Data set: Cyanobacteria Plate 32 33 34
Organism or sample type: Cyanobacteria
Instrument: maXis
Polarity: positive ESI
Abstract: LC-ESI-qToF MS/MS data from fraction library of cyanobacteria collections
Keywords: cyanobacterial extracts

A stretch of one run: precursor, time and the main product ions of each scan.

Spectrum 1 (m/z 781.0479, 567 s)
mz,Relative intensity [%]
777.4545,100
778.4543,96
779.4537,34
776.4572,23
175.1316,19
161.1171,17
173.1175,16
115.0772,15
159.1236,14
779.5380,14
101.0778,14
184.0725,13
117.0902,12
157.1218,12
413.2674,11
607.4059,11
143.1039,11
291.2213,11

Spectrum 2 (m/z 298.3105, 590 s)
mz,Relative intensity [%]
298.3115,100
257.2456,11

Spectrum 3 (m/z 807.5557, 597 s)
mz,Relative intensity [%]
413.2661,100
414.2699,55
415.2717,16
607.3983,9
173.1156,8
161.1171,7
175.1340,7
491.3156,6
301.1412,6
723.4835,5
157.1220,5
117.0905,5
233.1762,5
665.4420,5
103.0763,4
115.0743,4
549.3514,4
709.4713,4

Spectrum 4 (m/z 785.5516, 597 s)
mz,Relative intensity [%]
393.2977,100
413.2664,47
394.3009,26
414.2697,16
395.3034,5
117.0913,3
415.2742,3
301.1404,3
175.1328,2
563.3751,2

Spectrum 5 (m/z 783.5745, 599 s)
mz,Relative intensity [%]
393.2966,100
413.2661,62
394.2993,20
175.1342,17
679.4557,15
414.2693,14
233.1727,14
161.1169,14
665.4431,13
219.1582,11
621.4197,10
173.1176,10
723.4812,10
549.3586,9
447.2900,8
563.3775,8
101.0588,7
117.0911,7

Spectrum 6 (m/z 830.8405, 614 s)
mz,Relative intensity [%]
117.0916,100
161.1172,89
607.4024,85
723.4825,82
115.0760,79
173.1172,74
665.4456,72
175.1338,71
767.5095,68
621.4167,58
781.5245,55
535.3459,52
491.3209,51
709.4665,51
277.2002,51
233.1771,50
505.3337,48
549.3603,47

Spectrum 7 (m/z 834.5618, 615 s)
mz,Relative intensity [%]
834.5625,100
832.0861,53
832.8267,40
831.8391,39
161.1173,39
825.5569,38
117.0908,35
832.3427,34
665.4466,33
651.4303,32
447.2935,32
175.1339,30
233.1738,27
549.3603,26
723.4808,26
115.0744,25
173.1179,25
709.4753,25

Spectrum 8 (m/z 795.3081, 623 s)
mz,Relative intensity [%]
795.3049,100
621.4177,98
117.0912,95
505.3355,87
607.4011,86
723.4885,69
115.0750,69
665.4427,69
549.3600,67
679.4609,66
563.3763,63
233.1758,56
491.3207,56
447.2920,54
175.1333,51
737.5071,50
781.5320,46
540.3550,45

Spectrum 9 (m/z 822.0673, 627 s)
mz,Relative intensity [%]
822.0699,100
117.0910,69
175.1332,65
665.4471,64
723.4874,63
549.3643,62
820.0651,54
767.5120,52
781.5302,51
103.0760,51
505.3397,50
709.4754,46
819.8099,45
607.4058,44
491.3220,43
161.1177,41
233.1757,41
97.0643,38

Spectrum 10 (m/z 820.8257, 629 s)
mz,Relative intensity [%]
665.4460,100
161.1169,97
117.0918,96
607.4044,84
549.3597,80
233.1757,70
173.1180,64
175.1339,62
723.4868,61
767.5093,59
179.1175,58
103.0756,58
621.4219,58
820.8229,55
781.5288,55
818.5715,51
651.4280,51
208.1368,51

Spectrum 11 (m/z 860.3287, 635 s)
mz,Relative intensity [%]
441.2977,100
442.3004,30
860.3314,14
858.3390,11
858.5889,10
857.3504,10
857.6071,8
117.0905,8
767.5133,7
443.3002,6
607.4014,6
173.1164,5
651.4277,5
857.8470,5
665.4437,5
233.1761,5
856.5837,5
709.4702,4

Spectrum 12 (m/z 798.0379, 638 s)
mz,Relative intensity [%]
798.0392,100
796.2996,39
795.5521,36
795.3116,26
621.4161,23
607.4005,23
505.3336,22
795.0501,21
723.4822,21
117.0909,20
175.1321,19
665.4434,19
563.3761,17
781.5305,16
115.0757,16
549.3639,15
173.1163,15
433.2796,14

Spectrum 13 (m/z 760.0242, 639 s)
mz,Relative intensity [%]
737.5009,100
563.3754,100
505.3319,91
621.4162,91
723.4847,87
447.2885,80
233.1742,79
679.4555,77
666.4514,76
760.0256,72
175.1336,70
758.0197,62
117.0926,61
115.0765,61
607.4041,60
709.4686,54
757.5107,53
389.2524,51

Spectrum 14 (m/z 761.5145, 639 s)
mz,Relative intensity [%]
761.5167,100
549.3573,47
117.0911,46
621.4171,45
563.3782,42
505.3338,41
665.4470,39
679.4566,36
723.4900,36
607.4009,33
115.0754,33
389.2500,30
737.4998,29
147.0998,25
756.0104,24
759.7710,24
173.1184,23
447.2897,21

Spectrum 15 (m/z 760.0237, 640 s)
mz,Relative intensity [%]
621.4163,100
760.0308,74
563.3772,74
679.4644,67
665.4455,56
723.4855,53
447.2926,52
117.0910,51
505.3335,48
433.2771,46
115.0749,44
607.4039,41
175.1334,39
758.2645,39
737.4987,39
233.1748,37
724.4950,37
757.7626,36

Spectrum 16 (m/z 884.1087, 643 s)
mz,Relative intensity [%]
455.3130,100
117.0907,29
665.4415,28
173.1187,23
825.5513,19
881.8391,19
175.1334,19
161.1174,17
723.4886,17
456.3156,16
607.4034,15
620.4026,15
884.1180,15
147.1016,15
489.3181,14
709.4719,14
882.0988,14
753.5094,14

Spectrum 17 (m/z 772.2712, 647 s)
mz,Relative intensity [%]
772.2698,100
175.1336,63
607.4007,60
447.2938,58
665.4443,49
679.4625,47
563.3825,45
117.0918,39
161.1159,38
549.3585,38
593.3864,38
621.4179,34
770.0410,34
547.3619,34
723.4905,31
389.2476,31
157.1225,30
769.5376,30

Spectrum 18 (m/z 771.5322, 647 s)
mz,Relative intensity [%]
505.3355,100
679.4556,91
771.5335,83
117.0907,80
665.4433,79
563.3752,77
491.3199,74
233.1754,68
173.1184,68
175.1327,64
115.0762,61
737.4937,58
769.5214,57
549.3611,57
769.7983,55
621.4167,53
709.4648,53
680.4553,51

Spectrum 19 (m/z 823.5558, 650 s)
mz,Relative intensity [%]
823.5569,100
820.8305,27
821.8145,24
821.0768,24
820.0546,22
723.4852,19
767.5128,19
820.5715,17
607.4053,17
175.1332,17
821.3309,16
709.4709,16
117.0917,16
549.3608,15
781.5267,15
173.1154,15
491.3202,14
665.4464,14

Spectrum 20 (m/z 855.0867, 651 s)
mz,Relative intensity [%]
665.4496,100
549.3638,98
767.5133,88
115.0752,82
117.0908,81
723.4835,81
175.1332,80
161.1174,80
709.4734,77
839.5750,76
103.0750,71
651.4292,71
173.1168,71
505.3347,71
607.4024,68
447.2932,68
695.4640,60
825.5551,59

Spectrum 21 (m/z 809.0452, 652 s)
mz,Relative intensity [%]
809.0482,100
806.5644,47
607.4027,45
173.1165,44
709.4775,37
447.2907,36
175.1317,35
723.4904,34
549.3621,33
767.5107,29
491.3193,29
117.0919,28
563.3721,28
781.5233,27
505.3311,26
807.3153,26
115.0754,26
233.1756,25

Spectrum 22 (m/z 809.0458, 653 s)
mz,Relative intensity [%]
809.0494,100
175.1327,60
807.3107,49
679.4584,42
621.4138,36
767.5155,36
233.1740,36
117.0901,35
563.3760,35
724.4822,34
806.3070,34
549.3613,33
781.5225,33
173.1171,32
802.3120,30
607.4019,30
723.4860,29
115.0748,29

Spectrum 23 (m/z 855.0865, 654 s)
mz,Relative intensity [%]
767.5151,100
781.5278,97
593.3866,94
709.4665,89
115.0762,85
161.1174,81
723.4858,75
607.4028,70
175.1335,70
208.1372,66
219.1586,65
549.3660,65
665.4457,65
103.0761,64
491.3195,61
839.5634,60
117.0923,60
147.1014,60

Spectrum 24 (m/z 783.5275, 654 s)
mz,Relative intensity [%]
783.5259,100
781.5308,68
723.4870,60
665.4462,55
447.2958,55
175.1335,53
549.3579,51
117.0890,51
607.4059,49
651.4286,47
491.3149,42
563.3724,40
621.4184,39
173.1183,38
767.5173,38
737.5016,35
679.4600,32
115.0758,32

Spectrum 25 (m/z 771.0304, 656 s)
mz,Relative intensity [%]
563.3732,100
549.3600,91
771.0290,91
607.4035,83
679.4630,83
665.4450,79
233.1753,77
767.5164,72
768.5195,70
723.4831,65
447.2898,64
115.0748,60
117.0912,58
175.1319,56
769.5222,50
737.5088,50
651.4295,48
767.0223,47

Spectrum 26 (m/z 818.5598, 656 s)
mz,Relative intensity [%]
665.4424,100
723.4858,94
607.4017,84
651.4310,72
175.1330,69
117.0907,67
781.5305,63
767.5201,60
447.2884,58
621.4200,58
818.5695,58
710.4693,56
593.3884,55
161.1180,53
709.4733,53
798.0291,52
563.3716,50
505.3322,48

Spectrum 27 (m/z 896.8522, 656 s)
mz,Relative intensity [%]
896.8517,100
895.1147,90
894.8687,49
767.5107,41
433.2771,40
811.5312,39
893.8741,39
607.4018,36
549.3585,35
894.1202,33
860.0764,32
621.4185,31
117.0922,30
593.3878,30
695.4506,28
723.4862,28
666.4418,28
497.3097,26

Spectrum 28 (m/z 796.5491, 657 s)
mz,Relative intensity [%]
796.5506,100
665.4460,43
723.4869,34
621.4187,34
679.4593,32
709.4703,30
781.5322,30
549.3595,30
607.4028,30
563.3768,29
117.0904,29
175.1325,27
505.3347,27
651.4286,23
666.4515,23
593.3864,22
792.5429,21
794.2981,20

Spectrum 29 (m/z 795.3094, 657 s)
mz,Relative intensity [%]
795.3123,100
665.4441,71
563.3770,67
607.4026,65
723.4869,63
505.3345,63
447.2935,58
781.5287,58
117.0901,56
175.1331,52
549.3621,51
621.4173,50
115.0743,45
679.4587,43
767.5132,43
389.2528,42
433.2766,41
173.1165,41

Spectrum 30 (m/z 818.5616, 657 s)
mz,Relative intensity [%]
665.4425,100
175.1321,98
607.4034,96
117.0915,93
679.4606,91
621.4174,90
161.1172,84
723.4875,82
767.5156,81
173.1172,76
549.3608,74
233.1744,70
219.1560,69
709.4704,67
781.5297,67
818.5609,66
563.3784,65
115.0755,62

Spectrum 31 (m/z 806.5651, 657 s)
mz,Relative intensity [%]
175.1320,100
173.1185,84
117.0907,84
665.4433,78
806.5706,71
723.4852,69
161.1189,65
607.3995,61
563.3763,59
505.3361,59
549.3605,57
447.2907,55
389.2504,55
491.3184,53
666.4490,51
737.5029,48
709.4680,47
231.1586,43

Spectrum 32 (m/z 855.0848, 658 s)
mz,Relative intensity [%]
607.3981,100
491.3196,77
117.0911,76
161.1155,75
651.4316,75
549.3586,72
723.4875,66
175.1335,62
621.4134,60
768.5157,60
767.5143,59
665.4446,58
219.1591,57
825.5582,56
855.0920,55
781.5325,54
179.1173,54
233.1757,51

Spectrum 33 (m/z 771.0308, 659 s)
mz,Relative intensity [%]
117.0903,100
771.0358,89
563.3727,71
767.0175,62
767.5168,62
737.4976,61
665.4476,60
651.4302,57
723.4938,56
173.1156,54
161.1169,53
175.1320,52
505.3335,51
621.4172,49
115.0753,48
331.2055,48
511.3307,48
679.4625,47

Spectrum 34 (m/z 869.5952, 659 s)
mz,Relative intensity [%]
869.5953,100
161.1166,97
219.1579,96
607.4041,91
117.0912,91
593.2695,89
175.1329,86
549.3581,83
233.1734,78
709.4671,68
737.4946,59
753.4965,59
723.4874,57
767.5087,56
173.1166,56
825.5574,55
811.5325,55
157.1055,54

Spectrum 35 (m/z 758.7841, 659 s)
mz,Relative intensity [%]
563.3772,100
621.4161,99
175.1325,79
505.3322,78
665.4446,66
447.2934,65
723.4860,63
737.5027,62
607.4037,61
679.4606,56
755.7723,49
756.0184,49
233.1731,49
758.7830,47
117.0906,47
549.3644,46
604.3918,44
491.3189,43

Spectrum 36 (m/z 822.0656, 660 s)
mz,Relative intensity [%]
822.0641,100
665.4464,50
491.3153,48
723.4877,44
819.8013,42
767.5104,41
549.3594,38
563.3770,37
607.4009,37
820.0537,37
709.4670,36
175.1323,36
819.5591,35
593.3873,35
117.0909,35
505.3354,32
115.0759,31
818.5611,26

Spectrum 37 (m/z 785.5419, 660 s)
mz,Relative intensity [%]
783.5302,100
785.5430,91
783.2775,68
607.4021,50
723.4847,49
117.0909,49
781.5340,48
175.1329,46
665.4476,46
782.5339,45
679.4570,43
563.3781,42
173.1164,38
783.7798,37
783.0223,36
482.3124,36
621.4143,35
784.0394,33

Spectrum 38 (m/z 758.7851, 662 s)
mz,Relative intensity [%]
621.4197,100
505.3352,90
723.4850,72
607.4017,66
563.3763,63
389.2501,63
679.4601,63
737.5032,62
447.2920,60
117.0911,55
433.2800,53
665.4475,49
549.3627,45
115.0762,44
758.7869,43
622.4244,41
540.3580,40
173.1182,38

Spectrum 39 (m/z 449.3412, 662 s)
mz,Relative intensity [%]
449.3427,100
187.0750,32
149.0234,12
253.1233,12
238.0991,11
225.0905,10
171.0791,10
141.0670,9
211.0721,9
224.0808,9
213.0891,9
147.0439,8
105.0722,7
235.1128,7
241.1196,7
181.0636,6
192.0891,6
197.0962,6

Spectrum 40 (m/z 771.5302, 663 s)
mz,Relative intensity [%]
723.4877,100
115.0757,85
175.1341,78
505.3329,65
117.0916,59
665.4429,57
173.1163,56
621.4160,53
563.3757,50
593.3856,48
607.4067,47
771.5251,47
679.4612,45
389.2501,44
549.3632,42
186.1225,41
768.5151,41
447.2917,39

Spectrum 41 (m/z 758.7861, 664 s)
mz,Relative intensity [%]
621.4175,100
563.3776,91
505.3326,85
723.4856,85
233.1743,76
679.4608,75
607.4035,70
389.2531,68
447.2933,62
665.4421,62
117.0916,61
758.7805,57
737.5005,53
724.4925,50
175.1331,44
709.4659,40
549.3585,38
161.1155,37

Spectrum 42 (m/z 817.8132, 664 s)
mz,Relative intensity [%]
723.4889,100
781.5274,92
173.1167,90
607.4036,77
709.4733,72
117.0916,70
491.3157,69
665.4471,66
798.0336,60
563.3767,60
233.1742,56
549.3586,54
433.2813,53
175.1325,52
621.4213,52
505.3340,50
652.4341,49
767.5156,49

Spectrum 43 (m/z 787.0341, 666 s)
mz,Relative intensity [%]
787.0339,100
783.5302,70
665.4467,69
781.5274,51
679.4617,43
723.4887,43
783.7737,42
563.3781,41
505.3314,36
389.2537,36
784.2968,36
783.2790,35
607.4023,35
784.5565,34
117.0915,33
549.3590,33
175.1336,32
447.2912,32

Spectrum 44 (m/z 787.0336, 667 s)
mz,Relative intensity [%]
787.0345,100
117.0907,49
505.3347,40
783.5290,35
783.7788,35
785.2951,34
781.5340,33
737.5034,32
563.3770,32
679.4627,31
665.4461,31
175.1315,30
607.4046,29
173.1182,29
608.4142,28
621.4196,28
115.0755,27
723.4858,27

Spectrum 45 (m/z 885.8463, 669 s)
mz,Relative intensity [%]
885.8495,100
884.1149,80
883.1227,63
607.4022,49
811.5356,40
871.0870,39
161.1177,38
883.3814,37
882.8701,36
883.8557,36
665.4396,35
651.4252,34
767.5143,34
709.4701,34
723.4833,32
175.1346,32
881.8432,32
117.0906,31

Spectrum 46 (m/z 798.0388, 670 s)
mz,Relative intensity [%]
798.0410,100
795.3130,21
796.3055,20
795.5597,17
723.4886,17
563.3745,15
607.4039,14
175.1333,14
665.4453,13
549.3628,13
767.5115,13
795.8102,13
491.3208,13
433.2772,13
505.3336,12
781.5227,12
795.0528,12
709.4698,10

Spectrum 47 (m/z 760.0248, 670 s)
mz,Relative intensity [%]
760.0239,100
607.4059,47
505.3329,41
723.4854,40
563.3771,38
511.3387,38
621.4168,37
679.4582,37
665.4481,34
175.1325,33
737.5011,31
233.1757,30
115.0749,28
757.7610,26
117.0910,26
757.5107,26
549.3574,25
754.5242,25

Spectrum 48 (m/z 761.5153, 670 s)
mz,Relative intensity [%]
761.5178,100
737.5031,38
117.0890,33
505.3349,31
621.4143,31
756.0169,28
563.3746,26
607.3992,25
759.7726,25
549.3567,25
679.4579,23
723.4863,21
759.0433,20
233.1745,18
724.4871,18
759.5408,18
173.1165,17
758.7814,16

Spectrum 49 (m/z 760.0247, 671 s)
mz,Relative intensity [%]
760.0224,100
679.4606,79
723.4874,78
621.4149,78
665.4400,75
505.3347,67
117.0906,67
563.3782,60
607.3997,54
564.3732,47
549.3608,47
175.1329,42
547.3635,42
173.1170,42
757.5165,40
758.0120,39
489.3267,37
737.5019,34

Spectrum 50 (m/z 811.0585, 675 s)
mz,Relative intensity [%]
808.7943,100
809.0469,79
808.5419,55
809.3033,45
809.5464,31
723.4841,30
811.0488,25
797.7885,25
175.1317,25
607.3969,23
781.5211,23
808.3106,22
679.4517,22
157.1202,20
115.0744,18
117.0908,18
219.1563,18
621.4141,18

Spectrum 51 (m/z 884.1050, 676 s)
mz,Relative intensity [%]
884.1090,100
882.1007,78
882.5945,63
591.2589,59
175.1317,59
651.4281,54
117.0905,54
767.5132,52
723.4781,49
881.1037,48
665.4457,47
880.6035,40
882.3494,38
881.3544,37
173.1155,36
709.4653,36
549.3608,36
781.5211,34

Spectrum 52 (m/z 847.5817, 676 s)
mz,Relative intensity [%]
845.3160,100
845.5706,94
847.5809,90
845.0660,77
834.5467,76
845.8203,71
844.3295,70
846.0791,61
621.4210,57
844.5786,56
117.0906,56
175.1335,48
607.4068,45
767.5104,44
844.0710,44
549.3596,43
402.2570,39
115.0749,38

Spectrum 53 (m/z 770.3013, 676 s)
mz,Relative intensity [%]
117.0908,100
505.3322,98
621.4153,97
723.4794,91
737.5040,87
679.4538,83
447.2900,82
563.3723,81
175.1318,79
607.4001,79
115.0761,76
666.4491,75
157.1020,74
161.1172,73
767.5127,70
593.3854,67
431.7950,65
598.3984,64

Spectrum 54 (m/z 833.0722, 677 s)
mz,Relative intensity [%]
833.0707,100
781.5303,32
723.4883,31
161.1170,31
117.0915,31
621.4154,30
549.3627,29
665.4452,28
491.3236,26
679.4575,25
767.5101,25
115.0766,24
830.8129,24
593.3860,24
607.4020,24
447.2957,23
825.5565,23
175.1338,22

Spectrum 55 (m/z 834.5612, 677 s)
mz,Relative intensity [%]
834.5635,100
832.8229,35
831.8351,32
832.0831,31
621.4169,29
665.4440,28
175.1315,27
767.5095,26
607.4037,23
723.4882,20
830.7951,19
505.3346,18
117.0911,18
831.5731,18
115.0750,17
482.3130,17
832.3389,16
161.1174,16

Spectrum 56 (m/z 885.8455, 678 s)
mz,Relative intensity [%]
885.8414,100
591.2551,62
884.1059,60
117.0917,58
881.8316,45
161.1194,43
882.0992,43
665.4440,42
882.8610,39
883.1243,38
882.6018,36
883.3638,36
845.8046,34
147.1009,33
883.8544,33
871.0775,31
845.5605,30
433.2770,29

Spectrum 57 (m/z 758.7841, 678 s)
mz,Relative intensity [%]
563.3728,100
621.4171,78
607.4014,72
679.4578,70
665.4418,66
447.2911,65
723.4893,65
505.3351,64
175.1334,54
389.2505,54
491.3194,49
161.1174,48
622.4265,46
755.5192,46
549.3564,43
758.7786,42
756.5206,42
540.8561,41

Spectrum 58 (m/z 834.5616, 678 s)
mz,Relative intensity [%]
834.5611,100
832.8239,24
607.4025,20
723.4836,19
117.0919,19
832.0802,19
825.5525,14
621.4167,14
679.4602,14
831.8292,11
737.4976,11
709.4662,11
549.3630,11
157.1191,10
665.4462,10
832.5859,10
447.2897,9
781.5247,9

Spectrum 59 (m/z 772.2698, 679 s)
mz,Relative intensity [%]
772.2738,100
665.4434,29
389.2525,27
621.4153,26
173.1150,25
447.2906,24
607.3994,23
505.3403,21
709.4814,21
679.4561,21
161.1177,21
723.4867,20
563.3764,20
233.1736,20
737.4970,19
767.5104,19
244.1627,17
491.3182,17

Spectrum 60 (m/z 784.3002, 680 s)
mz,Relative intensity [%]
781.5317,100
563.3755,62
665.4415,57
117.0906,56
505.3311,54
782.5350,53
389.2525,51
607.3992,49
723.4833,49
549.3555,49
621.4160,48
679.4587,45
782.2861,45
767.5121,44
447.2896,43
782.0316,41
173.1156,38
737.5024,36

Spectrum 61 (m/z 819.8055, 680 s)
mz,Relative intensity [%]
175.1312,100
781.5268,89
723.4878,84
593.3879,84
607.4016,84
819.8033,74
679.4557,72
665.4456,67
549.3613,65
621.4161,63
651.4313,63
709.4677,63
816.5754,59
233.1723,57
563.3773,55
117.0909,54
817.8077,54
447.2932,53

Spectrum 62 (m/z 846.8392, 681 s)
mz,Relative intensity [%]
845.0672,100
845.3158,95
781.5252,75
844.0770,75
723.4840,63
651.4293,57
607.3992,55
767.5090,53
665.4447,51
549.3596,51
505.3327,48
117.0910,48
825.5529,47
679.4597,47
491.3170,46
563.3756,45
173.1170,43
652.4349,39

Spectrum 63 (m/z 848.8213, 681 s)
mz,Relative intensity [%]
848.8218,100
845.8234,77
845.3155,58
845.5648,55
846.0810,53
665.4442,49
723.4805,45
846.5956,41
117.0910,37
651.4301,36
834.3174,36
845.0687,34
846.3317,29
389.2569,28
847.0815,28
563.3721,27
621.4210,27
753.4988,26

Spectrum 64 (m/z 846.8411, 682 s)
mz,Relative intensity [%]
845.3162,100
845.0699,63
844.0785,47
665.4409,47
651.4254,42
709.4680,42
607.4030,42
844.5783,41
767.5107,36
117.0908,36
549.3581,32
723.4857,32
563.3731,32
781.5245,31
447.2849,29
175.1323,29
768.5184,29
593.3884,28

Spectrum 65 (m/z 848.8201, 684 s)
mz,Relative intensity [%]
848.8223,100
845.5679,43
845.0613,34
845.3119,31
834.3116,30
846.5825,29
175.1324,28
781.5298,27
665.4442,27
767.5084,25
846.3291,25
723.4868,24
505.3337,23
846.0789,22
549.3612,21
846.8411,21
845.8234,20
607.4026,19

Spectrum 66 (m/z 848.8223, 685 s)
mz,Relative intensity [%]
848.8182,100
845.3191,44
845.5651,40
665.4456,35
845.8215,24
549.3592,24
723.4843,22
846.0782,22
651.4274,22
825.5595,21
846.3386,21
834.3112,21
845.0674,21
607.3970,19
563.3748,19
709.4686,18
767.5087,18
834.5610,18

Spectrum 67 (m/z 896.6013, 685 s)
mz,Relative intensity [%]
896.6028,100
893.8644,36
607.3973,33
894.8665,33
894.6348,26
754.5006,25
825.5493,24
103.0741,22
117.0898,22
893.6213,21
447.2879,21
767.5105,20
869.5842,20
375.2374,20
753.4917,19
859.5831,19
219.1565,18
665.4437,18

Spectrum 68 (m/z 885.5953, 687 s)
mz,Relative intensity [%]
885.6002,100
883.8575,24
591.2595,23
549.3563,19
609.2695,19
882.6182,18
881.8446,18
883.1215,16
709.4692,15
882.8680,14
869.5764,14
870.8253,13
882.3362,13
175.1327,13
845.5665,12
117.0892,12
723.4836,12
825.5531,12

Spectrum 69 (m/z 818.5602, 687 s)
mz,Relative intensity [%]
781.5256,100
665.4443,99
607.4030,77
175.1319,71
737.5037,70
433.2762,64
491.3164,64
563.3777,64
549.3594,64
115.0756,63
767.5110,62
818.5629,61
651.4248,60
117.0905,58
753.4956,57
723.4893,57
621.4171,57
679.4585,57

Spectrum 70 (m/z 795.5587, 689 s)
mz,Relative intensity [%]
665.4451,100
447.2917,81
795.5496,75
491.3170,74
607.4042,73
549.3603,73
767.5170,68
621.4207,66
505.3371,64
563.3774,63
781.5312,62
679.4629,60
723.4885,60
117.0913,57
651.4308,53
709.4710,49
737.5002,48
433.2801,45

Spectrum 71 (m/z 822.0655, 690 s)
mz,Relative intensity [%]
822.0683,100
723.4830,20
117.0914,18
665.4417,17
820.2989,16
819.8013,16
651.4255,15
607.4009,14
709.4725,13
505.3346,13
781.5287,13
679.4581,12
621.4193,11
433.2762,11
549.3607,11
175.1331,11
563.3731,10
818.5564,10

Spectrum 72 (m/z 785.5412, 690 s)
mz,Relative intensity [%]
785.5462,100
783.2731,83
783.5311,83
563.3741,59
723.4800,58
781.5334,56
665.4434,55
783.0240,50
621.4152,49
783.7841,49
394.4022,48
549.3670,48
607.4027,44
173.1170,44
233.1729,43
447.2912,41
505.3334,39
175.1336,38

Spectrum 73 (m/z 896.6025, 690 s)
mz,Relative intensity [%]
896.5989,100
894.8646,57
859.5901,35
767.5133,34
161.1169,33
723.4842,31
665.4421,30
219.1570,29
651.4252,28
117.0908,27
113.0580,27
894.3781,26
860.0800,25
893.6260,24
233.1750,23
549.3617,23
563.3711,22
892.8484,22

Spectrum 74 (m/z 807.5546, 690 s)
mz,Relative intensity [%]
807.5501,100
447.2959,61
787.0262,57
173.1169,48
723.4906,46
665.4532,44
607.3980,42
651.4210,41
620.4136,39
117.0927,38
416.3834,36
115.0744,34
277.1985,33
679.4577,33
709.4693,33
608.4048,33
621.4179,33
549.3588,32
